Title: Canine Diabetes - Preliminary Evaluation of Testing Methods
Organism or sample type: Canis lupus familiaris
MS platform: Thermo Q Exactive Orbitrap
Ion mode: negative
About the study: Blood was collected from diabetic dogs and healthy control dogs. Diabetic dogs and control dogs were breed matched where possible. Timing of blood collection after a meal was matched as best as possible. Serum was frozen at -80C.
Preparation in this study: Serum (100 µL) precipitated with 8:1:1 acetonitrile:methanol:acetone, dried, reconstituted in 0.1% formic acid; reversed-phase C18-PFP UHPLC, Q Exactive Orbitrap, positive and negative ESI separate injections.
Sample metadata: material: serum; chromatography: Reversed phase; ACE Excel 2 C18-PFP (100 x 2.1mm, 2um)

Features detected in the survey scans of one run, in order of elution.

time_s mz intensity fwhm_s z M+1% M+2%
459 284.0233 1.6e5 1 - - -
459 323.0118 1.1e5 4 - - -
459 173.0930 9.8e4 2 - - -
459 270.0519 2.4e5 2 - - -
459 158.0606 2.3e5 2 - - -
459 349.0126 1.5e5 4 1 15 -
459 401.0277 1.2e5 2 - - -
459 202.0721 1.0e5 3 - - -
460 261.0073 2.3e5 3 1 12 -
460 337.0540 8.8e4 2 - - -
461 317.9930 3.7e5 2 1 14 -
461 324.0100 1.8e5 2 - - -
461 216.0300 1.6e5 3 - - -
461 300.0125 1.1e5 2 - - -
461 304.0436 8.5e4 2 1 21 -
461 190.0509 7.1e5 2 1 11 -
461 226.0276 3.0e5 2 1 11 35
461 399.0597 2.1e5 2 1 21 -
461 377.0778 1.7e5 1 1 22 -
461 385.9807 1.0e5 3 1 14 -
461 287.9598 8.9e4 2 - - -
461 160.8421 6.3e5 25 1 3 92
461 245.9938 3.4e5 3 1 11 31
461 164.8362 1.8e5 25 - - -
461 245.1029 8.3e4 2 - - -
462 217.0175 5.4e5 3 1 9 4
462 259.1085 3.8e5 2 1 15 -
462 223.1086 1.3e5 2 - - -
462 262.1275 8.7e4 1 - - -
463 138.0561 4.5e5 2 1 9 -
463 182.0460 2.5e5 2 - - -
463 184.0616 2.4e5 2 1 7 -
463 127.0402 8.7e4 3 - - -
463 250.0333 8.3e4 2 - - -
463 233.0961 8.4e4 2 1 14 -
464 92.0250 1.4e5 1 - - -
464 172.0980 3.9e5 2 1 9 -
465 222.0805 5.3e5 2 1 11 4
465 317.0753 1.3e5 2 1 15 -
465 186.0772 1.5e5 2 1 7 -
465 314.0681 1.3e5 2 1 12 -
465 259.1084 1.2e5 2 - - -
465 231.9921 8.3e4 4 - - -
465 212.0023 5.6e5 3 1 9 5
465 293.1143 4.2e5 2 1 15 -
466 313.0864 1.8e5 2 1 20 29
466 92.0250 1.3e5 4 - - -
466 247.0281 9.2e4 2 1 13 -
467 218.9458 1.4e5 29 - - -
467 79.9564 9.6e4 2 - - -
468 200.9862 2.6e5 3 1 8 -
468 270.0078 1.5e5 3 1 11 -
468 79.9565 1.1e5 2 - - -
468 235.0257 6.0e5 3 1 7 -
468 146.9611 2.4e5 140 - - -
468 296.9959 1.7e5 3 - - -
468 224.9969 1.5e5 4 - - -
468 259.9691 1.5e5 3 1 12 9
468 303.0133 8.3e4 3 - - -
469 248.0386 1.5e5 2 1 14 -
469 137.0244 9.2e4 2 - - -
469 142.0663 2.2e5 2 1 15 -
469 130.0874 1.7e5 3 - - -
469 173.0930 1.4e5 2 - - -
470 202.0721 2.8e5 3 1 9 -
470 229.0175 3.8e5 2 1 9 4
470 211.0612 3.2e5 2 - - -
470 198.9363 9.4e4 35 - - -
471 92.0250 1.4e5 2 - - -
471 271.0852 1.1e5 2 1 15 33
471 241.1194 1.0e5 2 1 12 -
472 199.0588 8.6e4 3 - - -
472 92.0250 1.4e5 3 - - -
472 164.9570 1.3e5 35 - - -
472 226.0873 1.3e5 2 - - -
472 234.9739 5.0e5 2 1 9 8
472 282.9893 9.9e4 3 - - -
473 170.0823 1.3e5 2 - - -
473 183.0662 1.4e5 2 - - -
473 212.0023 1.3e5 3 1 10 -
474 256.0287 1.3e5 2 1 13 -
475 173.0455 9.7e4 2 - - -
475 137.0244 5.9e5 2 1 6 -
475 243.1712 4.3e5 2 1 14 -
475 297.0616 1.9e5 2 1 15 -
475 293.1506 8.4e4 2 1 18 -
476 246.0382 1.0e5 2 1 13 -
477 127.0765 8.7e4 2 - - -
477 282.9893 2.7e5 3 1 9 4
477 92.0250 1.3e5 3 - - -
477 331.0911 1.0e5 2 1 19 -
477 268.0648 2.0e5 3 1 15 -
478 248.0961 2.9e5 2 1 11 5
478 303.0809 5.7e5 2 1 21 3
478 162.0231 2.8e5 2 1 7 4
478 230.9967 1.7e5 3 1 9 -
478 349.0866 1.2e5 2 1 18 -
479 222.0263 6.3e5 2 1 7 8
479 170.8710 8.8e4 26 - - -
479 319.0756 3.2e5 2 1 18 5
479 199.0587 3.2e5 2 1 7 -
479 178.0180 2.8e5 2 1 7 5
479 377.1463 1.7e5 2 1 18 -
479 421.1365 1.5e5 2 1 22 -
479 116.0176 9.9e4 2 - - -
479 177.0101 9.7e4 2 - - -
479 376.1384 9.5e4 2 - - -
479 261.0286 8.5e4 2 - - -
480 302.0704 9.5e4 2 - - -
480 224.0023 6.7e5 2 1 9 4
481 297.0615 1.9e5 2 1 14 -
481 254.9946 1.4e5 3 1 11 -
481 92.0250 1.3e5 7 - - -
481 241.1081 1.2e5 5 1 12 -
482 273.0914 2.0e5 2 1 12 -
482 181.0506 1.2e5 2 - - -
482 275.0231 6.7e5 3 1 10 4
482 266.8967 6.6e5 3 1 6 101
483 240.0853 3.6e5 2 1 11 -
483 308.0770 1.7e5 2 1 15 -
483 130.0874 1.2e5 2 - - -
483 302.0557 9.4e4 2 1 16 -
483 243.0804 8.8e4 2 1 12 -
484 241.1195 2.0e5 2 1 15 -
485 92.0250 1.3e5 5 - - -
485 243.1712 2.1e5 2 1 13 -
486 226.0697 2.1e5 2 1 7 -
486 164.1024 1.5e5 2 - - -
486 338.0816 8.3e4 2 - - -
486 203.0021 2.9e5 2 1 9 5
486 345.0403 2.7e5 2 1 16 -
486 431.1724 2.6e5 1 1 28 -
486 251.0592 2.5e5 2 1 13 36
486 351.0571 2.1e5 2 1 17 -
486 306.1016 2.1e5 2 1 13 -
486 261.0879 1.7e5 2 1 19 -
486 286.0889 1.6e5 2 1 20 -
486 361.0129 9.5e4 2 1 20 -
486 413.0278 9.2e4 2 1 16 -
487 171.0664 1.4e5 2 - - -
487 127.0765 1.2e5 2 - - -
487 203.0925 1.1e5 2 - - -
487 273.0411 8.5e4 2 - - -
487 300.0006 9.8e4 2 - - -
487 254.0524 8.8e4 2 - - -
488 129.9758 9.3e4 23 - - -
488 440.2514 1.1e5 2 1 24 -
488 310.9310 1.0e5 34 - - -
489 215.0923 1.3e5 2 1 13 -
489 119.9470 9.2e4 31 - - -
489 102.9566 4.9e5 47 - - -
489 188.0353 1.1e5 5 - - -
489 347.1347 8.3e4 2 1 17 -
489 201.1132 1.5e5 2 1 13 -
490 104.9537 1.8e5 36 - - -
490 215.0020 5.7e5 4 1 10 5
490 281.0600 2.7e5 2 1 12 -
490 747.3684 9.1e4 2 1 44 10
490 121.0296 2.8e5 5 - - -
490 92.0250 1.3e5 2 - - -
490 233.0067 1.2e5 2 - - -
491 232.9145 9.7e4 34 - - -
491 135.9710 9.6e4 42 - - -
491 745.8423 1.5e5 2 2 88 -
491 297.0615 4.1e5 2 1 17 3
491 185.0278 2.4e5 3 1 8 7
491 230.9969 2.0e5 3 1 10 -
491 277.0021 1.1e5 4 1 13 -
492 79.9562 1.2e5 2 - - -
492 263.1135 1.1e5 2 - - -
492 287.1033 8.6e4 2 1 17 -
492 248.9603 1.5e5 32 - - -
492 331.9903 4.5e5 2 1 13 10
492 232.0446 4.8e5 2 1 16 6
492 142.0662 1.4e5 2 - - -
492 300.0317 1.0e5 2 1 16 -
492 215.0921 9.5e4 2 - - -
492 90.9856 8.3e4 2 - - -
493 278.0493 1.5e5 2 1 19 -
493 296.9798 9.0e4 3 - - -
493 367.0077 1.0e5 3 - - -
493 308.0725 9.9e4 2 - - -
494 230.0561 1.9e5 2 - - -
494 345.2031 1.4e5 1 - - -
494 457.2080 9.3e4 2 1 12 -
494 130.0873 6.0e5 2 1 8 -
494 302.0554 2.8e5 2 1 15 -
494 208.0750 2.2e5 2 - - -
494 299.9668 8.4e4 2 - - -
494 407.0890 3.0e5 2 1 19 -
494 297.9710 1.3e5 2 - - -
494 80.9643 1.0e5 1 - - -
494 331.9311 1.0e5 3 - - -
494 232.1163 2.0e5 2 1 10 -
494 170.8334 1.9e5 5 - - -
495 470.0695 2.8e5 2 - - -
495 409.9476 1.6e5 4 - - -
495 79.9537 1.6e5 3 - - -
495 210.9940 1.3e5 5 - - -
495 508.9643 1.2e5 3 1 12 -
495 172.8302 1.2e5 5 - - -
495 273.0076 1.1e5 3 - - -
495 299.0204 6.7e5 4 1 12 3
495 269.9608 4.9e5 5 - - -
495 291.9588 4.0e5 3 1 10 10
495 132.0447 3.0e5 3 - - -
495 489.1005 2.7e5 3 1 26 9
495 271.9576 1.8e5 5 - - -
495 310.9905 1.3e5 2 - - -
495 189.8585 1.0e5 3 - - -
495 229.1077 8.4e4 2 - - -
495 425.0118 5.9e5 3 1 20 12
495 444.0429 3.3e5 2 1 24 13
495 347.9768 2.5e5 6 - - -
495 485.0561 2.3e5 3 - - -
495 360.9908 1.7e5 3 - - -
495 357.9329 1.6e5 3 - - -
495 151.0757 1.6e5 3 - - -
495 211.6752 9.1e4 1 - - -
495 261.1244 8.4e4 1 - - -
495 195.8110 5.9e5 2 - - -
495 199.8054 3.4e5 2 - - -
495 74.0239 2.3e5 1 - - -
495 257.8190 2.2e5 2 - - -
495 163.8394 2.2e5 3 - - -
495 187.8606 1.6e5 3 - - -
495 508.1308 1.5e5 2 1 27 -
495 145.0869 1.5e5 2 - - -
495 288.9912 1.5e5 4 - - -
495 158.8467 5.9e5 3 - - -
495 230.0252 3.1e5 4 - - -
495 255.8216 1.9e5 2 - - -
495 212.3246 1.6e5 1 - - -
496 306.1010 2.0e5 2 1 10 -
496 323.9793 1.2e5 4 - - -
496 92.0067 2.4e5 83 - - -
496 158.0823 2.2e5 2 - - -
496 168.8359 1.3e5 4 - - -
496 352.9077 9.8e4 1 - - -
496 427.0579 4.8e5 2 1 21 4
496 74.0240 4.5e5 1 - - -
496 228.0433 4.5e5 2 1 14 34
496 489.0287 1.3e5 2 - - -
496 446.0896 1.1e5 2 - - -
496 385.1402 5.6e5 1 1 24 -
496 407.1224 1.8e5 1 1 21 -
496 328.0406 1.8e5 2 - - -
496 223.0640 1.1e5 3 - - -
496 322.0242 5.0e5 2 1 14 -
496 250.0252 3.0e5 2 1 13 36
496 317.9394 1.2e5 2 - - -
496 390.0121 1.0e5 2 - - -
497 200.9651 8.9e4 15 - - -
499 332.1251 8.4e4 2 1 22 -
499 92.0250 1.2e5 8 - - -
499 171.0664 1.2e5 2 - - -
499 185.0279 8.5e4 4 - - -
500 288.0990 6.4e5 2 1 16 2
500 247.1186 2.0e5 2 1 15 -
500 327.0658 2.6e5 2 1 15 -
500 202.1085 9.1e4 2 - - -
500 325.0896 3.7e5 2 1 12 8
501 245.0123 4.6e5 3 1 10 4
501 96.9693 4.3e5 104 - - -
501 89.0240 2.6e5 71 - - -
501 232.9146 1.0e5 13 - - -
502 213.9639 1.4e5 4 1 8 11
502 309.1013 1.1e5 3 - - -
502 164.9272 6.1e5 102 - - -
502 171.0664 1.5e5 2 1 8 -
502 231.0773 1.5e5 2 1 14 -
502 170.9444 8.5e4 13 - - -
502 92.9276 8.5e4 12 - - -
502 330.0992 1.7e5 2 1 15 -
502 346.0059 8.6e4 3 1 14 -
503 159.0664 8.6e4 3 - - -
503 327.0656 1.9e5 2 - - -
503 197.9631 8.4e4 12 - - -
504 129.9758 1.0e5 12 - - -
504 119.9470 1.0e5 12 - - -
505 236.0927 5.6e5 2 1 13 -
505 176.0717 1.2e5 3 1 10 -
505 203.0827 2.3e5 3 - - -
505 92.0250 1.2e5 3 - - -
506 217.1080 1.7e5 2 1 12 -
506 202.1085 1.4e5 2 1 10 -
506 302.1145 4.5e5 2 1 16 3
506 75.0266 2.9e5 1 - - -
507 243.9742 5.1e5 3 1 9 8
507 228.0294 1.1e5 2 - - -
507 190.0511 9.1e4 2 1 15 -
507 75.0267 4.5e5 1 1 4 4
507 334.0278 3.5e5 2 1 11 5
507 262.0284 2.8e5 2 1 11 36
507 84.0449 2.3e5 2 - - -
507 340.0446 2.0e5 2 1 13 -
507 409.1468 1.3e5 2 1 21 -
507 220.0648 1.2e5 3 1 15 -
507 240.0468 1.2e5 2 - - -
507 431.1289 1.0e5 2 1 23 -
507 402.0151 9.8e4 2 1 14 -
507 353.0600 2.1e5 2 1 24 -
509 230.0127 8.7e4 3 - - -
509 336.0522 1.1e5 2 1 17 -
509 233.0431 6.5e5 2 1 10 -
509 295.0132 1.4e5 2 - - -
509 223.0143 1.3e5 2 - - -
509 203.0830 1.2e5 2 - - -
510 172.0980 9.3e4 2 - - -
510 170.8709 1.9e5 4 - - -
510 172.8679 1.3e5 2 - - -
510 126.8811 9.9e4 3 - - -
510 158.8468 1.2e5 3 - - -
511 290.0411 4.5e5 2 1 10 35
511 71.0130 1.5e5 1 - - -
511 362.0406 1.4e5 2 1 19 -
511 93.0075 1.0e5 274 - - -
511 487.1546 6.4e5 2 1 22 5
511 316.0349 6.0e5 2 1 11 -
511 114.0195 5.9e5 2 1 6 -
511 384.0226 1.8e5 3 1 14 -
511 257.9341 1.6e5 2 - - -
511 509.1358 9.9e4 2 - - -
511 322.0517 4.0e5 2 1 11 -
511 164.8361 5.6e5 3 1 4 10
511 170.8334 1.0e5 3 - - -
512 203.0019 1.6e5 4 1 10 -
512 377.9021 1.8e5 2 - - -
512 379.8990 1.7e5 2 1 17 39
512 283.0821 2.1e5 2 1 15 -
512 361.2232 1.4e5 5 1 21 -
513 320.0166 3.0e5 2 1 12 36
513 92.0250 1.2e5 10 - - -
513 107.0501 4.5e5 2 1 9 -
513 219.0274 1.7e5 2 1 9 -
513 205.0286 9.2e4 2 - - -
513 195.0638 5.8e5 2 1 10 -
513 257.0343 1.6e5 2 1 13 -
513 263.0511 9.7e4 2 - - -
514 178.9489 1.2e5 140 - - -
514 119.9470 1.0e5 7 - - -
515 180.9731 4.7e5 104 - - -
515 175.0974 1.1e5 11 - - -
515 129.9758 1.1e5 6 - - -
516 232.0283 3.4e5 3 1 9 5
516 190.0509 2.5e5 2 1 11 -
516 317.0753 2.5e5 2 1 14 -
516 166.0510 1.0e5 2 - - -
516 375.1116 5.5e5 3 1 19 4
516 351.1560 1.6e5 2 1 19 -
516 92.0250 1.3e5 8 - - -
517 277.1555 1.3e5 2 1 17 -
517 309.1013 3.9e5 3 1 15 3
517 347.1346 1.1e5 2 1 19 -
518 89.0240 2.4e5 42 1 5 -
518 277.0327 1.3e5 2 1 10 -
518 166.9243 2.0e5 103 - - -
518 79.9565 1.1e5 2 - - -
518 361.2231 2.2e5 2 1 22 -
519 79.9564 1.6e5 1 - - -
519 246.9624 1.0e5 4 - - -
520 107.0494 4.3e5 3 1 9 -
520 397.0030 2.0e5 3 1 18 11
520 248.0960 1.9e5 3 1 10 -
520 198.0865 9.9e4 2 - - -
520 260.0538 9.0e4 2 - - -
520 316.9646 3.1e5 3 - - -
520 244.9655 2.7e5 4 - - -
520 271.9846 1.5e5 5 1 9 -
520 322.9817 2.3e5 4 1 11 -
520 79.9565 1.8e5 2 - - -
522 244.1189 1.2e5 2 1 10 -
522 361.2231 5.7e5 3 1 20 3
522 193.0350 1.2e5 2 - - -
522 239.9972 8.3e4 3 - - -
523 530.2790 1.2e5 2 1 32 10
523 129.9757 8.2e4 4 - - -
523 158.9786 2.0e5 141 1 14 -
523 190.0511 1.4e5 2 1 14 -
523 172.0405 9.3e4 2 1 15 -
524 217.1080 1.7e5 2 1 12 -
524 428.0919 1.4e5 2 1 26 -
524 93.0074 8.4e4 1 - - -
524 270.0396 2.7e5 2 1 11 32
524 233.0429 2.6e5 2 1 10 -
524 306.0165 2.2e5 2 1 11 68
524 248.0961 1.6e5 3 - - -
524 384.0327 1.1e5 2 1 15 33
524 92.0066 2.3e5 24 - - -
524 157.0871 9.8e4 7 - - -
524 472.0697 2.8e5 2 1 18 36
525 182.9885 3.5e5 21 1 4 -
525 209.0457 1.0e5 2 - - -
525 127.0764 8.6e4 4 - - -
525 320.9517 9.0e4 3 - - -
525 96.9593 6.9e5 3 - - -
525 330.9804 6.3e5 3 1 11 -
525 425.0346 4.9e5 2 1 19 10
525 258.9811 4.7e5 4 1 9 34
525 403.0524 3.1e5 2 1 17 9
